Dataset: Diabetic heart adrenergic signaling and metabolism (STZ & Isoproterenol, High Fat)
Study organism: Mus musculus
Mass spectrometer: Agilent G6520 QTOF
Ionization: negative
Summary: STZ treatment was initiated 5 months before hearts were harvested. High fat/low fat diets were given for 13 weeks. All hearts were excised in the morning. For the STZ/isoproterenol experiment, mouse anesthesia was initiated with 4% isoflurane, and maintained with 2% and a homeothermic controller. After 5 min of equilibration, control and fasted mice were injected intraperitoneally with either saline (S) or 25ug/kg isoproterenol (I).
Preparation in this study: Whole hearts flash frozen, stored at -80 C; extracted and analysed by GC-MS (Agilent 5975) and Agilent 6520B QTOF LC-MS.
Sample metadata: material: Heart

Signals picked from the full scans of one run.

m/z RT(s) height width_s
176.903 917 9.9e2 12
476.332 918 1.2e3 19
233.048 918 1.1e3 11
347.213 918 8.8e2 44
116.931 918 7.7e2 7
250.982 919 1.2e3 22
160.844 919 1.2e3 57
211.083 919 9.2e2 6
361.187 919 7.7e2 20
146.029 919 6.9e2 68
491.267 920 1.2e3 25
505.289 920 8.9e2 10
485.267 920 7.5e2 27
116.958 922 1.3e3 11
475.295 922 1.0e3 8
671.339 922 9.2e2 46
132.870 922 7.9e2 67
389.125 922 7.2e2 35
473.282 923 1.3e3 50
450.311 923 1.1e3 23
404.234 923 8.6e2 79
211.079 924 1.2e3 14
432.270 924 8.2e2 10
474.271 925 8.5e2 24
278.155 925 8.3e2 26
529.296 925 7.4e2 11
446.253 926 7.4e2 15
195.911 927 8.2e2 11
248.976 927 7.3e2 26
293.894 927 7.0e2 31
259.982 928 8.5e2 36
388.140 928 8.5e2 8
276.051 929 1.0e3 66
270.904 929 9.4e2 6
274.885 929 8.2e2 20
255.825 929 8.1e2 18
195.033 929 7.1e2 8
294.894 929 6.9e2 12
443.136 931 1.0e3 43
517.281 931 1.0e3 8
